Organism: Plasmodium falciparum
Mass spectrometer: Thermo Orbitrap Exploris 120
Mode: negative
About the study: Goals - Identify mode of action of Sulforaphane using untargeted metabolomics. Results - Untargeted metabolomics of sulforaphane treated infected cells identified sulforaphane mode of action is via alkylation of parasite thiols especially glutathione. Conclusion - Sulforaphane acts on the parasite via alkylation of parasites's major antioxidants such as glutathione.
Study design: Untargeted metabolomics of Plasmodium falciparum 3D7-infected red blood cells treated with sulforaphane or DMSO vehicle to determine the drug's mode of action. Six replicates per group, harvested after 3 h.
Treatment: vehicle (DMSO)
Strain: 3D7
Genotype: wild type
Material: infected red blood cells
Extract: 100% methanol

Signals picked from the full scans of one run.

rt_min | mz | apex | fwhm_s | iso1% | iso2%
8.69 | 732.520 | 6.2e4 | 26 | - | -
8.70 | 731.528 | 3.3e5 | 26 | - | -
8.70 | 396.189 | 1.1e5 | 16 | - | -
8.70 | 353.158 | 1.1e5 | 15 | - | -
8.70 | 759.559 | 9.6e4 | 24 | - | -
8.70 | 533.253 | 6.7e4 | 29 | - | -
8.72 | 713.474 | 5.9e5 | 24 | - | -
8.72 | 126.020 | 2.0e5 | 16 | - | -
8.72 | 589.328 | 1.2e5 | 27 | 32 | -
8.72 | 159.077 | 9.6e4 | 16 | - | -
8.73 | 144.030 | 3.2e5 | 17 | - | -
8.73 | 716.474 | 7.5e4 | 24 | - | -
8.75 | 187.097 | 2.2e5 | 43 | - | -
8.75 | 517.368 | 5.8e4 | 26 | - | -
8.76 | 127.076 | 1.8e5 | 17 | - | -
8.76 | 717.485 | 1.7e5 | 28 | - | -
8.76 | 596.367 | 1.7e5 | 15 | 35 | -
8.76 | 864.570 | 1.3e5 | 45 | 31 | -
8.76 | 82.616 | 1.1e5 | 25 | - | -
8.76 | 363.120 | 8.8e4 | 16 | - | -
8.76 | 368.095 | 6.8e4 | 18 | - | -
8.76 | 761.513 | 6.6e4 | 26 | - | -
8.76 | 984.723 | 6.1e4 | 22 | - | -
8.76 | 261.138 | 6.0e4 | 26 | - | -
8.78 | 437.168 | 5.4e5 | 16 | 23 | -
8.78 | 547.317 | 3.2e5 | 43 | - | -
8.78 | 624.406 | 2.4e5 | 15 | - | -
8.78 | 715.470 | 1.9e5 | 24 | - | -
8.78 | 81.059 | 1.8e5 | 26 | - | -
8.78 | 970.708 | 1.3e5 | 26 | 35 | -
8.78 | 771.568 | 1.2e5 | 24 | 44 | -
8.78 | 227.104 | 9.9e4 | 23 | - | -
8.78 | 618.391 | 8.9e4 | 20 | - | -
8.78 | 247.119 | 7.0e4 | 16 | - | -
8.78 | 319.231 | 6.2e4 | 33 | - | -
8.79 | 233.078 | 3.9e5 | 17 | - | -
8.79 | 714.478 | 2.4e5 | 24 | - | -
8.79 | 377.142 | 2.0e5 | 82 | 15 | -
8.79 | 453.336 | 1.9e5 | 31 | - | -
8.79 | 164.035 | 1.5e5 | 36 | - | -
8.79 | 663.426 | 1.0e5 | 29 | - | -
8.79 | 677.443 | 8.4e4 | 24 | - | -
8.79 | 531.255 | 6.3e4 | 27 | - | -
8.81 | 745.513 | 1.2e5 | 17 | - | -
8.81 | 187.061 | 1.1e5 | 28 | - | -
8.81 | 119.035 | 9.7e4 | 23 | - | -
8.81 | 309.170 | 7.1e4 | 16 | - | -
8.84 | 623.403 | 6.5e5 | 15 | - | -
8.84 | 157.051 | 2.3e5 | 50 | - | -
8.84 | 969.705 | 2.2e5 | 26 | - | -
8.84 | 98.025 | 1.1e5 | 48 | - | -
8.84 | 308.057 | 9.9e4 | 92 | - | -
8.84 | 140.072 | 8.3e4 | 28 | - | -
8.84 | 503.352 | 8.2e4 | 24 | - | -
8.84 | 817.512 | 8.1e4 | 22 | 53 | -
8.84 | 849.572 | 7.2e4 | 17 | - | -
8.84 | 548.312 | 6.6e4 | 24 | - | -
8.84 | 81.170 | 6.4e4 | 23 | - | -
8.85 | 591.344 | 4.2e5 | 24 | - | -
8.85 | 758.556 | 4.2e5 | 27 | - | -
8.85 | 955.689 | 3.5e5 | 25 | 56 | 19
8.85 | 279.099 | 1.8e5 | 16 | - | -
8.87 | 189.088 | 2.2e5 | 16 | - | -
8.87 | 641.425 | 7.1e4 | 13 | - | -
8.88 | 513.211 | 2.4e5 | 14 | 35 | -
8.88 | 445.699 | 1.7e5 | 10 | 39 | -
8.88 | 892.406 | 1.7e5 | 14 | 48 | -
8.88 | 232.083 | 1.2e5 | 13 | - | -
8.88 | 176.002 | 1.0e5 | 14 | - | -
8.88 | 983.720 | 9.1e4 | 24 | - | -
8.88 | 746.516 | 6.4e4 | 22 | - | -
8.90 | 148.044 | 4.3e5 | 13 | - | -
8.90 | 667.440 | 1.3e5 | 15 | - | -
8.90 | 773.486 | 6.7e4 | 29 | - | -
8.91 | 637.430 | 1.8e5 | 12 | 35 | -
8.91 | 846.587 | 7.4e4 | 68 | - | -
8.91 | 863.597 | 6.3e4 | 11 | - | -
8.93 | 245.114 | 1.4e5 | 24 | - | -
8.93 | 534.197 | 1.2e5 | 13 | - | -
8.93 | 179.056 | 1.1e5 | 20 | - | -
8.93 | 423.152 | 9.6e4 | 16 | - | -
8.93 | 855.365 | 8.9e4 | 13 | 49 | -
8.93 | 219.099 | 8.1e4 | 25 | - | -
8.93 | 750.545 | 6.0e4 | 39 | - | -
8.95 | 469.205 | 9.8e4 | 15 | - | -
8.95 | 354.128 | 6.9e4 | 14 | - | -
8.95 | 668.444 | 6.4e4 | 11 | - | -
8.96 | 396.181 | 7.5e4 | 17 | - | -
8.98 | 444.210 | 2.7e5 | 16 | 18 | -
8.98 | 293.114 | 9.6e4 | 16 | - | -
8.98 | 201.077 | 7.6e4 | 41 | - | -
8.98 | 543.234 | 7.3e4 | 16 | - | -
8.99 | 426.192 | 8.5e4 | 20 | - | -
9.01 | 216.107 | 1.1e5 | 21 | - | -
9.04 | 803.496 | 1.5e5 | 19 | 41 | -
9.05 | 171.077 | 8.0e4 | 20 | - | -
9.08 | 414.170 | 1.6e5 | 14 | - | -
9.10 | 577.328 | 5.5e5 | 19 | 30 | 7
9.10 | 514.350 | 2.4e5 | 31 | - | -
9.10 | 82.278 | 2.4e5 | 27 | - | -
9.10 | 718.306 | 2.0e5 | 16 | 42 | -
9.10 | 258.098 | 9.8e4 | 16 | - | -
9.10 | 93.020 | 7.1e4 | 14 | - | -
9.11 | 260.089 | 1.4e5 | 15 | - | -
9.11 | 743.503 | 8.8e4 | 33 | - | -
9.13 | 356.171 | 1.8e5 | 26 | - | -
9.13 | 378.134 | 6.5e4 | 16 | - | -
9.16 | 514.299 | 2.3e5 | 31 | - | -
9.16 | 124.991 | 2.0e5 | 15 | - | -
9.16 | 161.914 | 1.1e5 | 4 | - | -
9.16 | 808.119 | 7.7e4 | 11 | - | -
9.17 | 462.246 | 2.9e5 | 30 | 26 | -
9.19 | 273.076 | 3.1e5 | 17 | 11 | -
9.19 | 744.556 | 1.6e5 | 26 | - | -
9.19 | 82.389 | 8.3e4 | 26 | - | -
9.20 | 403.555 | 6.6e4 | 10 | - | -
9.22 | 258.182 | 1.3e5 | 17 | - | -
9.23 | 93.020 | 6.7e4 | 6 | - | -
9.25 | 288.156 | 2.0e5 | 27 | - | -
9.26 | 514.344 | 2.2e5 | 23 | 25 | -
9.26 | 514.357 | 1.0e5 | 28 | 26 | -
9.33 | 283.078 | 7.9e4 | 13 | - | -
9.33 | 93.020 | 7.8e4 | 16 | - | -
9.33 | 92.022 | 5.8e4 | 111 | - | -
9.34 | 168.050 | 9.9e4 | 91 | - | -
9.43 | 211.084 | 6.0e5 | 18 | 9 | -
9.43 | 175.072 | 2.7e5 | 19 | - | -
9.43 | 473.311 | 7.9e4 | 94 | - | -
9.43 | 254.067 | 7.1e4 | 17 | - | -
9.45 | 627.409 | 9.6e4 | 13 | - | -
9.45 | 422.171 | 6.5e4 | 16 | - | -
9.46 | 128.072 | 3.3e5 | 14 | - | -
9.46 | 611.403 | 1.4e5 | 61 | - | -
9.46 | 359.157 | 1.0e5 | 13 | - | -
9.46 | 216.099 | 8.4e4 | 18 | - | -
9.48 | 117.929 | 1.6e5 | 4 | - | -
9.48 | 246.109 | 7.4e4 | 18 | - | -
9.48 | 203.092 | 6.7e4 | 29 | - | -
9.49 | 955.689 | 3.2e5 | 52 | - | -
9.49 | 689.428 | 1.7e5 | 20 | - | -
9.49 | 983.720 | 9.6e4 | 52 | - | -
9.51 | 245.114 | 5.2e5 | 19 | 11 | -
9.51 | 591.343 | 3.1e5 | 83 | - | -
9.51 | 251.115 | 2.2e5 | 16 | 15 | -
9.51 | 206.047 | 1.3e5 | 82 | - | -
9.51 | 145.062 | 1.2e5 | 16 | - | -
9.51 | 189.077 | 1.0e5 | 25 | - | -
9.51 | 306.219 | 8.0e4 | 50 | - | -
9.52 | 601.382 | 8.0e4 | 14 | - | -
9.52 | 504.210 | 7.0e4 | 14 | - | -
9.54 | 713.474 | 6.1e5 | 49 | 44 | -
9.54 | 224.056 | 1.6e5 | 15 | - | -
9.54 | 378.098 | 1.6e5 | 14 | - | -
9.54 | 745.513 | 1.5e5 | 48 | 51 | -
9.54 | 503.352 | 7.9e4 | 40 | - | -
9.55 | 631.248 | 8.2e4 | 15 | - | -
9.55 | 984.723 | 6.0e4 | 61 | - | -
9.57 | 143.916 | 1.7e5 | 33 | - | -
9.58 | 149.045 | 3.7e5 | 14 | - | -
9.58 | 589.328 | 1.0e5 | 81 | - | -
9.58 | 732.522 | 5.8e4 | 39 | - | -
9.60 | 205.083 | 3.6e5 | 19 | - | -
9.60 | 330.061 | 1.0e5 | 15 | - | -
9.60 | 657.420 | 7.5e4 | 20 | - | -
9.60 | 718.488 | 7.0e4 | 55 | - | -
9.62 | 679.504 | 1.6e5 | 108 | - | -
9.62 | 576.316 | 1.2e5 | 58 | - | -
9.62 | 426.163 | 1.0e5 | 14 | - | -
9.62 | 716.474 | 9.2e4 | 48 | - | -
9.62 | 93.020 | 8.0e4 | 5 | - | -
9.62 | 215.056 | 6.7e4 | 100 | - | -
9.62 | 580.284 | 6.3e4 | 47 | - | -
9.63 | 389.168 | 2.0e5 | 16 | - | -
9.63 | 970.708 | 1.3e5 | 53 | - | -
9.63 | 533.253 | 9.3e4 | 54 | - | -
9.63 | 209.067 | 9.2e4 | 16 | - | -
9.63 | 373.209 | 6.4e4 | 19 | - | -
9.65 | 795.434 | 4.0e5 | 8 | 53 | -
9.65 | 571.270 | 1.5e5 | 12 | - | -
9.65 | 567.271 | 1.3e5 | 4 | - | -
9.65 | 572.080 | 1.1e5 | 13 | - | -
9.65 | 668.333 | 1.1e5 | 12 | - | -
9.65 | 663.426 | 8.7e4 | 62 | - | -
9.65 | 677.442 | 7.8e4 | 42 | - | -
9.66 | 490.306 | 2.9e5 | 49 | - | -
9.66 | 337.104 | 1.1e5 | 16 | - | -
9.66 | 261.138 | 7.0e4 | 51 | - | -
9.68 | 200.056 | 7.7e4 | 23 | - | -
9.68 | 957.695 | 6.8e4 | 44 | - | -
9.69 | 715.470 | 2.0e5 | 48 | - | -
9.69 | 233.103 | 6.4e4 | 19 | - | -
9.71 | 150.042 | 9.2e4 | 16 | - | -
9.71 | 489.312 | 8.9e4 | 31 | - | -
9.71 | 93.020 | 7.5e4 | 13 | - | -
9.71 | 371.157 | 6.8e4 | 100 | - | -
9.72 | 745.542 | 2.0e5 | 50 | - | -
9.72 | 855.545 | 1.9e5 | 21 | - | -
9.72 | 105.019 | 1.2e5 | 18 | - | -
9.72 | 241.094 | 9.6e4 | 16 | - | -
9.72 | 646.107 | 6.3e4 | 16 | - | -
9.74 | 464.174 | 6.1e4 | 16 | - | -
9.75 | 969.705 | 2.2e5 | 55 | - | -
9.75 | 259.963 | 6.8e4 | 17 | - | -
9.75 | 931.591 | 6.4e4 | 16 | 66 | -
9.75 | 624.337 | 6.3e4 | 33 | - | -
9.77 | 575.312 | 3.8e5 | 63 | - | -
9.77 | 547.317 | 2.9e5 | 85 | - | -
9.77 | 956.692 | 1.8e5 | 57 | - | -
9.77 | 856.549 | 1.1e5 | 21 | 34 | -
9.78 | 87.009 | 6.2e5 | 25 | - | -
9.78 | 236.077 | 2.4e5 | 15 | - | -
9.78 | 531.255 | 9.1e4 | 59 | - | -
9.78 | 75.278 | 7.4e4 | 101 | - | -
9.80 | 758.556 | 4.2e5 | 52 | 21 | -
9.80 | 705.423 | 2.2e5 | 16 | - | -
9.80 | 81.059 | 1.6e5 | 51 | - | -
9.80 | 511.111 | 1.6e5 | 13 | - | -
9.80 | 82.616 | 9.7e4 | 49 | - | -
9.80 | 592.347 | 9.4e4 | 59 | - | -
9.81 | 253.086 | 6.4e5 | 17 | 9 | 5
9.81 | 623.333 | 1.8e5 | 84 | - | -
9.81 | 494.189 | 1.0e5 | 16 | - | -
9.81 | 302.136 | 9.6e4 | 16 | - | -
9.81 | 563.282 | 7.6e4 | 21 | - | -
9.83 | 321.049 | 2.4e5 | 13 | - | -
9.83 | 632.173 | 1.9e5 | 117 | - | -
9.83 | 320.092 | 1.6e5 | 16 | 15 | -
9.83 | 122.976 | 1.4e5 | 68 | - | -
9.83 | 771.568 | 1.1e5 | 50 | - | -
9.83 | 444.246 | 1.0e5 | 17 | - | -
9.83 | 166.984 | 9.3e4 | 65 | - | -
9.84 | 697.380 | 1.4e5 | 16 | - | -
9.84 | 316.115 | 1.1e5 | 16 | - | -
9.86 | 706.426 | 7.7e4 | 16 | - | -
9.87 | 80.965 | 6.1e5 | 71 | - | -
9.89 | 678.097 | 6.8e4 | 13 | - | -
9.90 | 172.958 | 1.3e5 | 54 | - | -
9.92 | 129.019 | 3.1e5 | 26 | - | -
9.97 | 288.055 | 1.1e5 | 17 | - | -
9.97 | 594.326 | 5.8e4 | 55 | - | -
9.98 | 232.094 | 2.4e5 | 21 | - | -
9.98 | 111.020 | 1.8e5 | 16 | - | -
10.00 | 405.096 | 8.3e4 | 14 | - | -
10.01 | 364.118 | 2.8e5 | 14 | - | -
10.01 | 593.323 | 1.9e5 | 55 | - | -
10.01 | 307.041 | 7.4e4 | 32 | - | -
10.03 | 813.534 | 6.2e4 | 15 | - | -
10.04 | 594.202 | 7.5e4 | 15 | - | -
10.06 | 140.986 | 8.9e4 | 70 | - | -
10.06 | 413.136 | 7.0e4 | 11 | - | -
10.06 | 93.020 | 6.8e4 | 11 | - | -
10.07 | 376.136 | 5.8e5 | 13 | - | -
10.07 | 616.372 | 6.3e4 | 50 | 50 | -
10.09 | 587.366 | 4.3e5 | 17 | 28 | -
10.09 | 202.049 | 1.9e5 | 13 | - | -
10.09 | 487.253 | 1.7e5 | 16 | 24 | -
10.09 | 85.029 | 9.2e4 | 103 | - | -
10.09 | 857.561 | 8.5e4 | 15 | - | -
10.10 | 858.570 | 8.9e4 | 13 | 38 | -
10.10 | 173.093 | 8.7e4 | 13 | - | -
10.10 | 633.176 | 8.1e4 | 107 | - | -
10.12 | 391.154 | 4.3e5 | 13 | 15 | -
10.12 | 631.393 | 4.0e5 | 15 | 35 | 11
10.12 | 167.021 | 1.2e5 | 11 | - | -
10.12 | 229.083 | 1.1e5 | 31 | - | -
10.12 | 664.118 | 1.0e5 | 10 | - | -
10.12 | 288.120 | 8.4e4 | 14 | - | -
10.13 | 354.032 | 6.4e4 | 9 | - | -
10.15 | 164.039 | 1.2e5 | 12 | - | -
10.15 | 245.114 | 1.1e5 | 16 | - | -
10.15 | 383.122 | 6.8e4 | 9 | - | -
10.16 | 191.056 | 5.0e5 | 16 | - | -
10.16 | 195.906 | 1.1e5 | 8 | - | -
10.18 | 647.242 | 1.3e5 | 7 | 35 | -
10.18 | 587.231 | 1.2e5 | 6 | - | -
10.18 | 485.159 | 8.0e4 | 5 | - | -
10.18 | 278.981 | 7.8e4 | 8 | - | -
10.19 | 290.088 | 4.2e5 | 13 | 11 | -
10.19 | 244.167 | 3.6e5 | 13 | 12 | -
10.19 | 134.895 | 1.6e5 | 5 | - | -
10.19 | 470.152 | 7.1e4 | 9 | - | -
10.21 | 228.099 | 5.7e5 | 12 | 10 | -
10.21 | 245.078 | 4.6e5 | 12 | 10 | -
10.21 | 630.274 | 3.4e5 | 12 | 27 | -
10.21 | 318.076 | 2.2e5 | 12 | 16 | -
10.21 | 275.088 | 2.1e5 | 17 | - | -
10.21 | 175.072 | 1.1e5 | 20 | - | -
10.21 | 774.481 | 7.8e4 | 74 | - | -
10.21 | 680.435 | 7.5e4 | 8 | 42 | -
10.21 | 359.119 | 7.4e4 | 13 | - | -
10.21 | 139.040 | 6.3e4 | 18 | - | -
10.21 | 311.100 | 5.8e4 | 9 | - | -
10.23 | 459.257 | 5.2e5 | 15 | 21 | -
10.23 | 228.051 | 3.5e5 | 15 | - | -
10.23 | 358.209 | 2.6e5 | 19 | 17 | -
10.23 | 516.231 | 1.3e5 | 13 | 33 | -
10.23 | 268.105 | 1.1e5 | 14 | - | -
10.23 | 698.399 | 8.0e4 | 10 | 56 | -
10.23 | 568.279 | 7.1e4 | 11 | - | -
10.24 | 303.083 | 3.6e5 | 27 | - | -
10.24 | 211.001 | 1.5e5 | 13 | - | -
10.24 | 843.176 | 1.4e5 | 9 | 41 | -
10.24 | 663.338 | 1.3e5 | 13 | 31 | -
10.24 | 273.073 | 9.8e4 | 16 | - | -
10.26 | 73.568 | 5.6e5 | 5 | - | -
10.26 | 115.004 | 3.6e5 | 21 | - | -
10.26 | 368.038 | 1.7e5 | 12 | - | -
10.26 | 557.144 | 1.7e5 | 13 | 25 | -
10.26 | 637.152 | 8.8e4 | 8 | - | -
10.27 | 798.393 | 1.6e5 | 13 | 31 | -
10.27 | 526.119 | 1.0e5 | 9 | - | -
10.27 | 457.248 | 9.4e4 | 13 | - | -
10.27 | 471.263 | 8.0e4 | 9 | - | -
10.27 | 444.033 | 7.9e4 | 11 | - | -
10.29 | 693.119 | 3.0e5 | 12 | - | -
10.29 | 767.646 | 2.0e5 | 21 | - | -
10.29 | 424.033 | 1.9e5 | 16 | - | -
10.29 | 347.053 | 7.7e4 | 15 | - | -
10.29 | 275.054 | 6.9e4 | 9 | - | -
10.29 | 891.209 | 6.0e4 | 12 | - | -
10.30 | 1031.147 | 7.3e4 | 14 | - | -
10.32 | 835.634 | 1.7e5 | 12 | - | -
10.33 | 143.035 | 2.0e5 | 22 | - | -
10.33 | 694.122 | 8.3e4 | 10 | - | -
10.35 | 562.036 | 2.0e5 | 25 | - | -
10.35 | 1001.354 | 1.1e5 | 17 | - | -
10.35 | 768.148 | 9.9e4 | 18 | 55 | -
10.35 | 357.141 | 5.8e4 | 146 | - | -
10.36 | 995.160 | 3.0e5 | 13 | - | -
10.36 | 1012.633 | 6.2e4 | 14 | - | -
10.38 | 195.906 | 2.6e5 | 4 | - | -
10.38 | 134.895 | 1.7e5 | 4 | - | -
10.38 | 647.243 | 1.5e5 | 5 | - | -
10.38 | 762.028 | 1.2e5 | 4 | - | -
10.38 | 836.135 | 1.1e5 | 13 | - | -
10.38 | 93.020 | 7.8e4 | 5 | - | -
10.39 | 662.604 | 3.5e5 | 17 | 12 | -
10.39 | 1004.647 | 3.2e5 | 15 | 88 | -
10.39 | 1001.856 | 1.1e5 | 17 | - | -
10.39 | 601.077 | 8.1e4 | 18 | 43 | -
10.41 | 73.679 | 2.3e5 | 16 | - | -
10.41 | 558.065 | 1.1e5 | 17 | - | -
10.41 | 995.662 | 1.0e5 | 12 | - | -
10.41 | 110.408 | 8.6e4 | 11 | - | -
10.41 | 702.081 | 7.5e4 | 23 | 46 | -
10.41 | 932.633 | 7.4e4 | 14 | 111 | -
10.41 | 110.463 | 6.3e4 | 11 | - | -
10.45 | 662.131 | 1.2e5 | 14 | - | -
10.45 | 93.020 | 8.3e4 | 6 | - | -
10.45 | 888.270 | 7.5e4 | 17 | - | -
10.47 | 684.085 | 5.1e5 | 24 | 22 | 7
10.47 | 760.079 | 1.8e5 | 23 | - | -
10.47 | 1005.650 | 1.2e5 | 16 | - | -
10.47 | 549.296 | 1.2e5 | 20 | - | -
10.48 | 873.190 | 3.7e5 | 24 | 35 | -
10.48 | 898.158 | 2.6e5 | 9 | 66 | -
10.48 | 489.240 | 1.5e5 | 14 | - | -
10.48 | 718.059 | 6.3e4 | 21 | - | -
10.50 | 485.160 | 7.5e4 | 21 | - | -
10.53 | 488.236 | 6.8e5 | 14 | - | -
10.53 | 909.149 | 1.1e5 | 8 | 55 | -
10.53 | 471.144 | 6.0e4 | 15 | - | -
10.54 | 115.040 | 1.6e5 | 36 | - | -
10.54 | 330.077 | 1.2e5 | 29 | - | -
10.54 | 566.604 | 1.2e5 | 9 | 36 | -
10.54 | 469.064 | 1.1e5 | 11 | - | -
10.54 | 224.056 | 9.3e4 | 15 | - | -
10.54 | 248.033 | 9.1e4 | 15 | - | -
10.54 | 611.366 | 8.6e4 | 11 | 34 | -
10.54 | 802.660 | 7.4e4 | 8 | 63 | -
10.56 | 548.312 | 3.9e5 | 62 | - | -
10.56 | 159.030 | 1.6e5 | 14 | - | -
10.56 | 211.084 | 1.3e5 | 13 | - | -
10.56 | 708.296 | 6.1e4 | 14 | - | -
10.58 | 683.435 | 1.9e5 | 11 | 38 | -
10.58 | 533.106 | 1.2e5 | 13 | - | -
10.59 | 134.895 | 1.6e5 | 8 | - | -
10.59 | 143.916 | 1.3e5 | 18 | - | -
10.59 | 796.436 | 1.0e5 | 20 | - | -
10.59 | 400.031 | 8.5e4 | 14 | - | -
10.59 | 571.270 | 8.3e4 | 17 | - | -
10.61 | 373.209 | 4.7e5 | 14 | 16 | -
10.61 | 617.356 | 2.8e5 | 21 | 32 | -
10.61 | 93.020 | 6.5e4 | 9 | - | -
10.62 | 713.474 | 3.0e5 | 17 | - | -
10.62 | 430.042 | 1.0e5 | 13 | - | -
10.62 | 745.513 | 8.2e4 | 12 | - | -
10.62 | 943.218 | 7.5e4 | 8 | - | -
10.64 | 682.193 | 1.4e5 | 10 | - | -
10.64 | 555.088 | 1.3e5 | 12 | - | -
10.64 | 493.087 | 9.6e4 | 12 | - | -
10.65 | 95.980 | 1.0e5 | 100 | - | -
10.65 | 166.984 | 9.9e4 | 23 | - | -
10.65 | 665.091 | 6.5e4 | 11 | - | -
10.65 | 218.078 | 5.9e4 | 13 | - | -
10.67 | 423.030 | 2.0e5 | 15 | - | -
10.67 | 172.958 | 1.2e5 | 15 | - | -
10.67 | 549.317 | 9.9e4 | 65 | - | -
10.68 | 685.069 | 1.1e5 | 10 | 36 | -
10.68 | 448.230 | 1.0e5 | 31 | - | -
